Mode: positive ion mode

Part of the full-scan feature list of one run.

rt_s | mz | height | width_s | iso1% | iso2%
544 | 370.179 | 1.3e1 | 6 | - | -
545 | 433.244 | 5.7e1 | 18 | - | -
545 | 489.109 | 3.2e1 | 7 | - | -
545 | 143.960 | 1.3e1 | 4 | - | -
545 | 171.995 | 1.9e1 | 6 | - | -
545 | 115.965 | 1.9e1 | 8 | - | -
546 | 110.019 | 3.3e1 | 99 | - | -
546 | 471.248 | 1.1e1 | 3 | - | -
546 | 425.144 | 3.4e1 | 2 | - | -
546 | 247.013 | 8.1e0 | 3 | - | -
547 | 100.507 | 2.0e1 | 7 | - | -
547 | 139.992 | 1.9e1 | 4 | - | -
547 | 154.995 | 1.8e1 | 5 | - | -
548 | 440.101 | 1.7e1 | 4 | - | -
548 | 182.985 | 2.0e1 | 4 | - | -
548 | 117.958 | 1.0e1 | 4 | - | -
549 | 389.189 | 3.9e1 | 3 | - | -
549 | 159.967 | 1.6e1 | 4 | - | -
549 | 222.051 | 9.4e0 | 6 | - | -
550 | 425.142 | 3.1e1 | 8 | - | -
551 | 267.125 | 5.7e1 | 8 | - | -
552 | 811.315 | 8.1e0 | 4 | - | -
552 | 130.968 | 5.7e1 | 39 | - | -
552 | 281.108 | 3.7e1 | 6 | - | -
552 | 827.268 | 9.1e0 | 4 | - | -
553 | 419.231 | 5.0e1 | 11 | - | -
553 | 795.324 | 2.7e1 | 9 | 53 | -
553 | 112.961 | 1.6e1 | 12 | - | -
553 | 488.260 | 2.6e1 | 4 | - | -
553 | 111.986 | 1.9e1 | 8 | - | -
553 | 114.972 | 1.5e1 | 5 | - | -
554 | 169.978 | 1.8e1 | 10 | - | -
554 | 143.958 | 1.7e1 | 6 | - | -
555 | 790.372 | 4.9e1 | 3 | 60 | -
555 | 156.969 | 1.5e1 | 4 | - | -
555 | 426.149 | 1.1e1 | 2 | - | -
555 | 236.935 | 1.0e1 | 6 | - | -
555 | 370.175 | 9.1e0 | 5 | - | -
555 | 486.103 | 3.6e1 | 5 | - | -
555 | 235.003 | 9.1e0 | 4 | - | -
556 | 487.103 | 2.7e1 | 5 | - | -
556 | 471.261 | 9.1e0 | 5 | - | -
556 | 165.987 | 8.1e0 | 6 | - | -
557 | 276.200 | 1.1e1 | 3 | - | -
557 | 158.001 | 2.2e1 | 5 | - | -
557 | 145.932 | 1.7e1 | 4 | - | -
558 | 141.963 | 4.5e1 | 16 | - | -
558 | 111.982 | 1.9e1 | 7 | - | -
559 | 159.965 | 1.3e1 | 4 | - | -
559 | 113.017 | 1.0e1 | 13 | - | -
560 | 114.972 | 1.3e1 | 3 | - | -
561 | 111.522 | 1.5e1 | 15 | - | -
562 | 112.961 | 1.5e1 | 6 | - | -
562 | 158.009 | 1.7e1 | 4 | - | -
563 | 100.509 | 2.6e1 | 23 | - | -
563 | 169.979 | 1.7e1 | 5 | - | -
563 | 316.280 | 1.6e1 | 3 | - | -
563 | 171.992 | 1.3e1 | 14 | - | -
563 | 258.887 | 1.2e1 | 4 | - | -
565 | 241.890 | 2.1e1 | 4 | - | -
566 | 115.965 | 2.7e1 | 14 | - | -
566 | 130.010 | 1.5e1 | 6 | - | -
566 | 100.012 | 1.0e1 | 2 | - | -
566 | 186.960 | 5.7e1 | 17 | - | -
566 | 140.995 | 9.7e0 | 6 | - | -
567 | 111.984 | 1.8e1 | 5 | - | -
568 | 139.987 | 2.4e1 | 8 | - | -
569 | 141.962 | 4.3e1 | 4 | - | -
569 | 112.961 | 1.7e1 | 4 | - | -
570 | 145.932 | 1.5e1 | 6 | - | -
570 | 156.973 | 1.2e1 | 6 | - | -
571 | 303.895 | 9.1e0 | 4 | - | -
571 | 154.991 | 1.8e1 | 6 | - | -
571 | 159.964 | 1.6e1 | 5 | - | -
571 | 113.013 | 1.3e1 | 6 | - | -
572 | 186.958 | 5.7e1 | 3 | - | -
572 | 169.979 | 1.8e1 | 16 | - | -
573 | 275.202 | 3.2e1 | 7 | - | -
573 | 113.018 | 1.1e1 | 12 | - | -
574 | 293.214 | 2.6e1 | 4 | - | -
575 | 186.963 | 5.3e1 | 15 | - | -
575 | 100.509 | 2.8e1 | 24 | - | -
575 | 139.992 | 1.9e1 | 6 | - | -
575 | 112.957 | 1.3e1 | 6 | - | -
575 | 171.998 | 1.3e1 | 9 | - | -
576 | 111.518 | 2.0e1 | 3 | - | -
576 | 154.990 | 2.0e1 | 5 | - | -
577 | 139.988 | 2.4e1 | 3 | - | -
577 | 112.960 | 1.5e1 | 6 | - | -
577 | 143.961 | 1.6e1 | 8 | - | -
579 | 243.887 | 1.0e1 | 2 | - | -
579 | 112.515 | 1.0e1 | 5 | - | -
580 | 130.010 | 1.1e1 | 6 | - | -
581 | 184.986 | 2.7e1 | 5 | - | -
582 | 113.014 | 1.1e1 | 4 | - | -
583 | 139.990 | 2.7e1 | 4 | - | -
583 | 111.983 | 2.5e1 | 14 | - | -
583 | 145.929 | 1.1e1 | 5 | - | -
583 | 141.963 | 4.6e1 | 13 | - | -
584 | 114.975 | 1.3e1 | 5 | - | -
584 | 159.967 | 1.5e1 | 5 | - | -
584 | 171.989 | 1.2e1 | 4 | - | -
585 | 186.959 | 6.1e1 | 17 | - | -
585 | 113.964 | 5.9e1 | 11 | - | -
585 | 293.216 | 2.1e1 | 7 | - | -
586 | 128.953 | 4.4e1 | 31 | - | -
586 | 333.205 | 1.1e1 | 7 | - | -
587 | 184.990 | 2.4e1 | 4 | - | -
587 | 258.887 | 9.1e0 | 3 | - | -
588 | 183.084 | 5.2e1 | 11 | - | -
588 | 153.981 | 1.1e1 | 4 | - | -
589 | 113.013 | 1.6e1 | 5 | - | -
590 | 141.964 | 5.6e1 | 4 | - | -
590 | 110.022 | 3.1e1 | 6 | - | -
591 | 139.990 | 2.7e1 | 7 | - | -
591 | 115.967 | 1.7e1 | 10 | - | -
592 | 112.958 | 1.4e1 | 9 | - | -
593 | 165.989 | 1.4e1 | 2 | - | -
593 | 141.960 | 4.3e1 | 5 | - | -
593 | 154.989 | 2.3e1 | 6 | - | -
593 | 169.980 | 1.8e1 | 5 | - | -
594 | 111.982 | 2.1e1 | 7 | - | -
594 | 112.518 | 1.3e1 | 8 | - | -
595 | 446.259 | 3.1e1 | 3 | - | -
595 | 143.963 | 2.2e1 | 5 | - | -
597 | 113.966 | 5.3e1 | 25 | - | -
597 | 111.522 | 2.2e1 | 4 | - | -
597 | 460.274 | 4.3e1 | 8 | - | -
598 | 295.234 | 1.5e1 | 4 | - | -
598 | 502.270 | 1.0e1 | 4 | - | -
599 | 113.010 | 1.3e1 | 7 | - | -
600 | 318.300 | 2.2e1 | 5 | - | -
600 | 158.005 | 1.8e1 | 7 | - | -
600 | 156.966 | 1.3e1 | 3 | - | -
600 | 142.972 | 1.2e1 | 3 | - | -
600 | 437.179 | 9.1e0 | 6 | - | -
601 | 112.017 | 6.3e1 | 100 | - | -
601 | 141.961 | 4.4e1 | 5 | - | -
601 | 169.979 | 1.6e1 | 3 | - | -
601 | 111.520 | 2.1e1 | 10 | - | -
603 | 415.208 | 5.7e1 | 5 | - | -
603 | 337.244 | 3.4e1 | 5 | - | -
603 | 295.231 | 2.0e1 | 5 | - | -
603 | 191.183 | 1.4e1 | 5 | - | -
604 | 139.989 | 2.7e1 | 5 | - | -
604 | 112.518 | 1.5e1 | 5 | - | -
604 | 165.988 | 1.0e1 | 7 | - | -
604 | 346.291 | 4.7e1 | 3 | - | -
604 | 293.207 | 3.0e1 | 4 | - | -
605 | 130.969 | 5.0e1 | 24 | - | -
605 | 113.967 | 4.9e1 | 3 | - | -
605 | 128.953 | 3.8e1 | 3 | - | -
605 | 295.224 | 2.7e1 | 7 | - | -
605 | 140.956 | 1.0e1 | 4 | - | -
605 | 223.982 | 9.1e0 | 3 | - | -
606 | 1033.554 | 1.1e1 | 5 | - | -
606 | 143.955 | 2.2e1 | 7 | - | -
606 | 111.518 | 2.1e1 | 10 | - | -
606 | 113.014 | 1.3e1 | 6 | - | -
607 | 169.982 | 1.6e1 | 7 | - | -
607 | 115.964 | 1.2e1 | 3 | - | -
608 | 337.237 | 5.1e1 | 4 | - | -
608 | 126.962 | 9.1e0 | 5 | - | -
608 | 569.234 | 1.8e1 | 2 | - | -
609 | 695.416 | 4.5e1 | 4 | - | -
609 | 318.308 | 1.3e1 | 4 | - | -
609 | 121.102 | 1.0e1 | 3 | - | -
609 | 779.267 | 9.1e0 | 3 | - | -
610 | 261.224 | 4.9e1 | 10 | - | -
610 | 498.315 | 3.1e1 | 3 | - | -
610 | 731.304 | 6.3e1 | 6 | - | -
610 | 354.271 | 6.2e1 | 10 | - | -
610 | 335.251 | 5.1e1 | 4 | - | -
610 | 415.212 | 5.0e1 | 9 | - | -
610 | 515.326 | 2.7e1 | 9 | - | -
610 | 169.978 | 1.5e1 | 6 | - | -
610 | 112.516 | 1.2e1 | 6 | - | -
610 | 159.975 | 1.2e1 | 4 | - | -
611 | 157.999 | 1.9e1 | 7 | - | -
611 | 701.358 | 1.8e1 | 3 | - | -
611 | 615.308 | 1.5e1 | 6 | - | -
611 | 368.151 | 4.5e1 | 7 | - | -
611 | 139.991 | 3.2e1 | 6 | - | -
611 | 704.333 | 2.8e1 | 4 | - | -
611 | 111.984 | 1.7e1 | 4 | - | -
612 | 695.398 | 4.8e1 | 7 | - | -
612 | 141.962 | 4.6e1 | 17 | - | -
612 | 360.313 | 4.1e1 | 7 | - | -
612 | 660.378 | 3.9e1 | 4 | - | -
612 | 111.987 | 1.9e1 | 6 | - | -
612 | 677.361 | 4.1e1 | 5 | - | -
612 | 262.224 | 1.0e1 | 4 | - | -
612 | 706.826 | 8.1e0 | 5 | - | -
613 | 113.965 | 5.3e1 | 15 | - | -
613 | 498.317 | 2.5e1 | 6 | - | -
613 | 733.293 | 1.7e1 | 4 | - | -
613 | 140.997 | 1.3e1 | 4 | - | -
613 | 367.147 | 6.0e1 | 8 | - | -
613 | 186.964 | 4.9e1 | 7 | - | -
613 | 115.964 | 1.5e1 | 2 | - | -
613 | 101.069 | 1.0e1 | 7 | - | -
613 | 165.980 | 9.8e0 | 3 | - | -
614 | 366.148 | 5.4e1 | 11 | - | -
614 | 153.986 | 1.1e1 | 4 | - | -
614 | 258.889 | 8.1e0 | 3 | - | -
614 | 128.952 | 3.6e1 | 10 | - | -
614 | 446.264 | 2.2e1 | 3 | - | -
614 | 143.962 | 2.0e1 | 10 | - | -
614 | 696.390 | 1.3e1 | 5 | - | -
615 | 151.099 | 1.0e1 | 4 | - | -
615 | 390.323 | 4.5e1 | 4 | - | -
615 | 705.834 | 1.3e1 | 2 | - | -
616 | 381.261 | 3.2e1 | 13 | - | -
616 | 128.957 | 3.4e1 | 6 | - | -
616 | 139.989 | 3.3e1 | 15 | - | -
617 | 113.011 | 9.1e0 | 4 | - | -
618 | 1033.524 | 1.3e1 | 9 | - | -
618 | 700.346 | 2.5e1 | 4 | - | -
619 | 477.284 | 4.4e1 | 5 | - | -
620 | 181.120 | 1.5e1 | 6 | - | -
621 | 111.521 | 2.3e1 | 13 | - | -
621 | 346.298 | 5.0e1 | 7 | - | -
621 | 695.413 | 3.3e1 | 3 | - | -
622 | 145.929 | 1.3e1 | 9 | - | -
622 | 186.959 | 4.2e1 | 5 | - | -
622 | 213.150 | 2.2e1 | 2 | - | -
623 | 113.964 | 5.7e1 | 18 | - | -
624 | 141.967 | 4.9e1 | 5 | - | -
624 | 390.323 | 3.6e1 | 7 | - | -
624 | 367.651 | 2.3e1 | 2 | - | -
624 | 1032.530 | 1.7e1 | 8 | - | -
624 | 243.880 | 8.1e0 | 5 | - | -
625 | 404.344 | 2.4e1 | 3 | - | -
625 | 366.657 | 1.8e1 | 4 | - | -
625 | 704.839 | 3.5e1 | 6 | - | -
626 | 660.361 | 4.1e1 | 6 | - | -
626 | 728.286 | 1.9e1 | 9 | 70 | -
626 | 515.324 | 5.2e1 | 4 | - | -
626 | 243.211 | 3.1e1 | 5 | - | -
626 | 1043.502 | 1.8e1 | 6 | - | -
627 | 130.969 | 3.5e1 | 6 | - | -
627 | 115.965 | 2.5e1 | 10 | - | -
627 | 571.246 | 2.2e1 | 5 | - | -
627 | 111.982 | 2.0e1 | 11 | - | -
627 | 732.284 | 4.3e1 | 4 | - | -
627 | 358.162 | 1.2e1 | 4 | - | -
628 | 154.986 | 1.7e1 | 4 | - | -
628 | 575.257 | 1.2e1 | 7 | - | -
628 | 813.210 | 8.1e0 | 7 | - | -
629 | 701.340 | 4.4e1 | 6 | - | -
629 | 706.328 | 4.4e1 | 9 | 70 | -
629 | 516.319 | 2.4e1 | 3 | - | -
629 | 1370.783 | 1.7e1 | 6 | - | -
629 | 158.004 | 1.5e1 | 7 | - | -
629 | 113.014 | 1.4e1 | 11 | - | -
629 | 1354.742 | 1.0e1 | 5 | - | -
629 | 366.154 | 4.9e1 | 5 | 40 | -
629 | 404.338 | 2.2e1 | 7 | - | -
629 | 731.793 | 1.5e1 | 4 | - | -
630 | 368.151 | 5.4e1 | 5 | - | -
630 | 243.216 | 2.4e1 | 3 | - | -
630 | 139.994 | 1.9e1 | 6 | - | -
630 | 704.323 | 4.5e1 | 8 | - | -
630 | 571.245 | 2.7e1 | 4 | - | -
630 | 111.986 | 1.6e1 | 4 | - | -
630 | 1044.525 | 9.4e0 | 5 | - | -
631 | 701.359 | 4.0e1 | 5 | - | -
631 | 569.245 | 2.5e1 | 4 | - | -
631 | 229.149 | 1.2e1 | 4 | - | -
631 | 112.963 | 1.2e1 | 3 | - | -
631 | 101.507 | 8.1e0 | 7 | - | -
631 | 241.886 | 2.2e1 | 3 | - | -
631 | 1042.545 | 1.1e1 | 4 | - | -
631 | 181.127 | 1.1e1 | 3 | - | -
632 | 478.285 | 2.9e1 | 5 | - | -
633 | 492.276 | 3.5e1 | 4 | - | -
633 | 368.650 | 2.1e1 | 4 | - | -
633 | 112.518 | 1.3e1 | 5 | - | -
633 | 469.306 | 1.0e1 | 3 | - | -
633 | 141.962 | 4.6e1 | 7 | - | -
634 | 275.203 | 3.8e1 | 14 | - | -
635 | 293.213 | 5.5e1 | 4 | - | -
635 | 701.350 | 3.1e1 | 4 | - | -
635 | 515.315 | 2.6e1 | 5 | - | -
635 | 140.997 | 1.6e1 | 3 | - | -
635 | 617.263 | 1.5e1 | 5 | - | -
635 | 734.312 | 1.2e1 | 5 | - | -
635 | 144.979 | 8.6e0 | 5 | - | -
636 | 128.956 | 3.1e1 | 4 | - | -
636 | 452.244 | 2.7e1 | 3 | - | -
636 | 358.167 | 1.2e1 | 6 | - | -
636 | 704.826 | 1.0e1 | 5 | - | -
636 | 469.138 | 1.4e1 | 6 | - | -
636 | 381.267 | 1.1e1 | 4 | - | -
637 | 492.266 | 4.5e1 | 6 | - | -
637 | 143.960 | 2.1e1 | 8 | - | -
637 | 113.968 | 5.1e1 | 5 | - | -
637 | 112.951 | 1.1e1 | 3 | - | -
638 | 515.332 | 2.4e1 | 5 | - | -
638 | 171.995 | 1.0e1 | 5 | - | -
639 | 130.006 | 9.1e0 | 9 | - | -
639 | 277.221 | 1.3e1 | 3 | - | -
639 | 706.824 | 8.1e0 | 6 | - | -
640 | 159.974 | 1.4e1 | 5 | - | -
640 | 702.368 | 9.9e0 | 5 | - | -
641 | 659.352 | 2.2e1 | 4 | - | -
641 | 617.254 | 1.6e1 | 4 | - | -
641 | 478.286 | 1.1e1 | 5 | - | -
641 | 184.070 | 8.1e0 | 4 | - | -
641 | 700.356 | 4.2e1 | 4 | - | -
641 | 705.321 | 2.4e1 | 6 | - | -
642 | 186.959 | 4.7e1 | 19 | - | -
642 | 452.244 | 2.5e1 | 5 | - | -
642 | 286.625 | 1.5e1 | 6 | - | -
642 | 258.893 | 9.1e0 | 3 | - | -
642 | 497.309 | 2.7e1 | 9 | - | -
642 | 115.967 | 2.0e1 | 3 | - | -
642 | 143.956 | 1.8e1 | 5 | - | -
642 | 113.016 | 1.2e1 | 10 | - | -
642 | 145.934 | 1.0e1 | 4 | - | -
642 | 1046.528 | 1.0e1 | 5 | - | -
643 | 732.292 | 2.7e1 | 6 | - | -
643 | 117.963 | 1.0e1 | 3 | - | -
644 | 696.411 | 1.7e1 | 7 | - | -
644 | 112.961 | 1.3e1 | 4 | - | -
644 | 130.967 | 3.8e1 | 10 | - | -
644 | 158.001 | 1.8e1 | 3 | - | -
644 | 101.069 | 8.1e0 | 4 | - | -
645 | 368.150 | 3.2e1 | 4 | - | -
645 | 100.511 | 4.3e1 | 13 | - | -
645 | 111.521 | 2.8e1 | 26 | - | -
645 | 1046.555 | 2.3e1 | 3 | - | -
645 | 569.241 | 1.3e1 | 4 | - | -
645 | 366.645 | 1.0e1 | 7 | - | -
646 | 367.150 | 5.3e1 | 7 | 37 | -
646 | 366.148 | 2.6e1 | 9 | - | -
646 | 100.009 | 1.3e1 | 4 | - | -
646 | 596.298 | 1.3e1 | 3 | - | -
646 | 335.263 | 6.2e1 | 7 | - | -
646 | 705.339 | 2.2e1 | 4 | - | -
646 | 241.888 | 2.1e1 | 4 | - | -
646 | 336.261 | 1.6e1 | 4 | - | -
647 | 701.348 | 3.1e1 | 6 | - | -
647 | 169.976 | 1.4e1 | 4 | - | -
647 | 243.213 | 1.6e1 | 5 | - | -
647 | 111.986 | 1.5e1 | 5 | - | -
648 | 595.276 | 2.8e1 | 4 | - | -
648 | 733.293 | 2.5e1 | 6 | 60 | -
648 | 677.385 | 1.7e1 | 4 | - | -
648 | 130.009 | 1.1e1 | 4 | - | -
648 | 700.354 | 5.5e1 | 5 | - | -
648 | 577.281 | 5.4e1 | 11 | - | -
649 | 182.977 | 1.7e1 | 4 | - | -
649 | 241.882 | 1.7e1 | 3 | - | -
650 | 141.963 | 4.9e1 | 7 | - | -
650 | 100.013 | 1.0e1 | 6 | - | -
650 | 578.284 | 2.0e1 | 7 | - | -
650 | 165.989 | 8.1e0 | 6 | - | -
651 | 100.508 | 3.0e1 | 10 | - | -
651 | 182.969 | 1.4e1 | 4 | - | -
651 | 139.990 | 3.2e1 | 30 | - | -
651 | 184.986 | 2.8e1 | 5 | - | -
651 | 158.003 | 1.6e1 | 5 | - | -
651 | 153.978 | 1.2e1 | 4 | - | -
652 | 494.316 | 2.4e1 | 5 | - | -
654 | 351.146 | 2.0e1 | 9 | - | -
654 | 112.955 | 1.6e1 | 5 | - | -
655 | 353.269 | 1.4e1 | 3 | - | -
655 | 169.978 | 1.4e1 | 8 | - | -
656 | 110.019 | 3.4e1 | 79 | - | -
656 | 111.517 | 1.9e1 | 7 | - | -
656 | 113.014 | 1.5e1 | 9 | - | -
656 | 186.961 | 4.7e1 | 3 | - | -
656 | 184.982 | 2.9e1 | 5 | - | -
656 | 154.989 | 2.0e1 | 2 | - | -
656 | 100.008 | 9.1e0 | 7 | - | -
657 | 469.133 | 1.1e1 | 5 | - | -
657 | 295.236 | 1.0e1 | 4 | - | -
658 | 101.071 | 9.1e0 | 4 | - | -
658 | 487.250 | 5.5e1 | 4 | - | -
658 | 128.949 | 3.8e1 | 3 | - | -
658 | 495.316 | 8.1e0 | 4 | - | -
659 | 113.966 | 5.3e1 | 54 | 15 | 42
659 | 140.989 | 1.2e1 | 5 | - | -
659 | 561.178 | 1.8e1 | 6 | - | -
659 | 258.892 | 1.2e1 | 5 | - | -
659 | 353.159 | 8.8e0 | 5 | - | -
660 | 101.067 | 8.6e0 | 5 | - | -
660 | 469.234 | 2.8e1 | 7 | - | -
661 | 487.246 | 4.8e1 | 2 | - | -
661 | 186.964 | 4.4e1 | 10 | - | -
661 | 113.015 | 1.6e1 | 3 | - | -
661 | 351.141 | 1.4e1 | 3 | - | -
661 | 165.981 | 1.0e1 | 4 | - | -
661 | 182.980 | 1.7e1 | 4 | - | -
662 | 115.969 | 2.1e1 | 7 | - | -
662 | 158.003 | 1.5e1 | 6 | - | -
662 | 430.899 | 8.1e0 | 4 | - | -
663 | 117.962 | 1.2e1 | 3 | - | -
663 | 159.961 | 1.0e1 | 4 | - | -
